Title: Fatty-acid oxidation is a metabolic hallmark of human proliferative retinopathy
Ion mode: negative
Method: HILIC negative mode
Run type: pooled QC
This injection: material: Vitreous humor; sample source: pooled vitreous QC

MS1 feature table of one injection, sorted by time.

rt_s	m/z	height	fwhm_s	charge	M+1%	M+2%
499	73.029	1.6e5	51	-	-	-
499	172.950	2.7e5	7	-	-	-
500	108.996	8.7e5	2	-	-	-
500	175.036	1.6e5	4	-	-	-
500	105.019	1.0e6	3	-	-	-
500	179.035	5.9e5	7	1	12	-
500	135.045	2.6e5	9	1	9	-
501	155.947	7.9e5	98	-	-	-
501	115.004	4.4e5	1	-	-	-
503	116.929	4.2e5	24	-	-	-
503	115.004	4.8e5	2	-	-	-
503	108.996	8.2e5	1	-	-	-
503	254.982	4.0e5	6	1	6	-
504	305.069	1.2e6	6	-	-	-
504	112.937	6.0e5	5	-	-	-
504	175.036	1.6e5	5	-	-	-
504	611.148	6.6e5	5	1	25	-
504	133.014	1.6e5	23	-	-	-
505	305.571	3.2e5	6	-	-	-
505	115.004	4.5e5	6	-	-	-
505	89.024	1.3e6	4	-	-	-
506	108.996	8.7e5	4	-	-	-
506	214.082	2.1e5	31	-	-	-
507	172.951	2.4e5	3	-	-	-
508	116.929	4.4e5	8	-	-	-
508	212.086	3.0e5	47	-	-	-
508	175.051	1.8e5	21	-	-	-
508	172.951	3.1e5	3	-	-	-
508	175.037	1.8e5	3	-	-	-
509	105.019	1.0e6	5	-	-	-
509	472.163	4.0e5	8	-	-	-
509	175.037	1.6e5	9	-	-	-
509	108.996	8.4e5	4	-	-	-
510	172.968	1.4e5	12	-	-	-
510	471.159	1.6e6	8	-	-	-
512	96.970	4.0e5	1	-	-	-
512	89.024	1.4e6	8	-	-	-
513	115.004	4.5e5	9	-	-	-
513	172.952	2.8e5	3	-	-	-
513	255.017	1.5e5	82	-	-	-
513	96.970	9.2e5	1	-	-	-
515	156.001	1.8e5	103	-	-	-
515	117.019	4.6e5	5	-	-	-
516	174.947	7.5e5	7	-	-	-
516	212.065	2.6e5	9	-	-	-
516	78.959	7.2e5	3	-	-	-
516	119.017	4.5e5	6	-	-	-
516	178.973	1.5e5	7	-	-	-
517	116.929	5.2e5	5	-	-	-
517	105.019	1.0e6	9	-	-	-
518	108.996	8.5e5	7	-	-	-
518	172.950	3.2e5	4	-	-	-
519	117.019	4.8e5	7	-	-	-
519	89.025	1.0e6	1	-	-	-
519	212.067	2.5e5	9	-	-	-
519	95.980	5.0e5	17	-	-	-
519	212.065	2.8e5	20	-	-	-
520	172.951	3.3e5	6	-	-	-
520	105.019	1.0e6	1	-	-	-
520	155.947	7.7e5	25	-	-	-
520	142.999	1.5e5	41	-	-	-
521	105.019	9.3e5	1	-	-	-
522	175.035	1.7e5	3	-	-	-
522	96.970	7.5e5	2	-	-	-
523	105.019	1.0e6	4	-	-	-
523	95.980	5.3e5	5	-	-	-
523	96.970	5.3e5	4	1	4	-
524	89.024	1.2e6	1	-	-	-
524	172.951	3.1e5	11	-	-	-
525	175.051	1.8e5	8	-	-	-
525	116.929	6.9e5	6	-	-	-
525	119.017	4.4e5	4	-	-	-
525	108.996	8.2e5	3	-	-	-
526	175.035	1.6e5	4	-	-	-
526	105.019	9.8e5	5	-	-	-
526	71.014	1.8e5	6	-	-	-
526	175.036	1.6e5	3	-	-	-
529	108.996	6.6e5	2	-	-	-
529	117.019	4.6e5	3	-	-	-
529	172.951	3.4e5	9	-	-	-
531	142.020	3.6e5	12	-	-	-
532	173.009	1.6e6	32	-	-	-
532	105.019	1.0e6	6	-	-	-
532	116.929	8.7e5	6	-	-	-
532	177.040	7.8e5	39	-	-	-
532	108.996	7.2e5	3	-	-	-
533	115.004	4.0e5	3	-	-	-
533	142.020	3.3e5	2	-	-	-
533	121.030	3.3e5	2	-	-	-
533	172.952	3.3e5	2	-	-	-
534	119.017	4.6e5	4	-	-	-
535	175.051	1.7e5	39	-	-	-
535	89.024	1.3e6	9	1	5	-
535	212.065	2.5e5	14	-	-	-
536	175.036	1.5e5	8	-	-	-
536	313.042	2.5e5	122	-	-	-
536	117.019	4.1e5	8	-	-	-
536	135.030	2.8e5	38	-	-	-
536	133.014	1.4e5	9	-	-	-
537	246.940	3.3e5	263	-	-	-
537	175.036	1.6e5	4	-	-	-
538	108.996	6.7e5	3	-	-	-
539	105.019	9.2e5	2	-	-	-
539	212.067	2.5e5	10	-	-	-
539	175.036	1.6e5	4	-	-	-
540	117.019	4.0e5	3	-	-	-
540	89.024	1.1e6	1	-	-	-
540	142.020	3.3e5	5	-	-	-
541	272.883	4.6e5	13	-	-	-
541	175.036	1.6e5	6	-	-	-
541	89.024	1.3e6	2	-	-	-
541	195.906	4.1e5	11	1	11	-
541	117.929	2.8e5	10	1	8	-
541	192.911	1.6e5	9	-	-	-
541	158.939	1.4e5	7	-	-	-
542	108.996	6.8e5	7	-	-	-
542	117.019	3.8e5	9	-	-	-
542	89.024	1.0e6	1	-	-	-
543	105.019	9.7e5	9	-	-	-
543	172.952	3.6e5	9	-	-	-
544	233.978	2.3e5	66	-	-	-
545	142.020	3.2e5	3	-	-	-
545	418.105	4.4e5	22	-	-	-
545	172.950	3.3e5	19	-	-	-
545	175.036	1.5e5	6	-	-	-
546	89.024	1.3e6	2	-	-	-
546	212.065	2.5e5	11	-	-	-
546	116.929	1.6e6	12	-	-	-
546	212.067	2.3e5	5	-	-	-
548	173.961	1.7e5	38	-	-	-
549	172.951	3.4e5	7	-	-	-
550	105.019	6.8e5	2	-	-	-
550	142.020	3.2e5	7	-	-	-
550	108.996	6.7e5	3	-	-	-
550	95.980	5.8e5	13	-	-	-
550	115.004	3.8e5	19	-	-	-
550	77.970	1.4e5	19	-	-	-
551	105.019	9.2e5	4	-	-	-
551	212.086	2.7e5	12	-	-	-
551	155.947	8.7e5	23	-	-	-
551	172.951	3.3e5	4	-	-	-
552	116.072	1.5e5	22	-	-	-
552	352.038	1.5e5	49	-	-	-
552	117.019	4.1e5	5	-	-	-
553	330.998	4.3e5	84	-	-	-
555	105.019	8.2e5	3	-	-	-
555	172.950	3.3e5	3	-	-	-
555	108.996	6.5e5	1	-	-	-
555	142.020	3.0e5	3	-	-	-
555	136.991	3.7e5	159	-	-	-
556	156.999	1.4e5	41	-	-	-
556	172.968	1.6e5	12	-	-	-
556	155.947	7.7e5	3	-	-	-
556	172.951	3.7e5	11	-	-	-
556	172.952	3.2e5	2	-	-	-
557	108.996	6.0e5	2	-	-	-
557	89.024	1.2e6	2	-	-	-
557	175.036	1.5e5	11	-	-	-
557	105.019	7.6e5	1	-	-	-
558	96.977	3.4e5	96	-	-	-
559	142.020	3.1e5	7	-	-	-
559	312.987	2.1e5	60	-	-	-
559	95.980	5.0e5	6	-	-	-
560	108.996	6.1e5	6	-	-	-
561	313.931	1.7e5	39	-	-	-
562	155.947	8.8e5	9	-	-	-
562	156.944	5.7e5	127	-	-	-
562	117.019	4.2e5	12	-	-	-
562	175.954	2.0e5	86	-	-	-
562	294.943	1.5e5	45	-	-	-
562	293.891	3.9e5	43	-	-	-
562	237.030	1.4e5	3	3	50	-
562	133.014	1.4e5	15	-	-	-
562	410.084	2.0e5	18	-	-	-
562	115.004	3.5e5	11	-	-	-
563	292.946	1.3e6	76	-	-	-
563	105.019	8.8e5	6	-	-	-
563	311.902	3.0e5	40	-	-	-
563	294.889	2.7e5	29	-	-	-
563	212.085	2.7e5	12	-	-	-
563	116.929	7.2e5	2	-	-	-
563	243.034	1.6e5	7	-	-	-
563	286.912	1.4e5	9	-	-	-
563	111.009	4.4e5	1	-	-	-
563	312.899	2.4e5	23	-	-	-
563	214.969	1.8e5	75	-	-	-
564	310.902	1.5e6	44	-	-	-
564	116.929	6.3e5	3	-	-	-
564	291.021	1.7e5	64	-	-	-
564	214.082	1.5e5	8	-	-	-
564	233.924	1.4e6	64	1	13	-
564	370.869	5.0e5	32	-	-	-
564	142.020	2.7e5	1	-	-	-
564	212.086	2.5e5	5	-	-	-
564	345.014	1.8e5	92	-	-	-
565	234.922	9.2e5	64	-	-	-
565	129.019	5.3e5	1	-	-	-
565	136.991	3.3e5	7	-	-	-
565	365.055	2.2e5	17	1	31	-
565	172.950	3.8e5	4	-	-	-
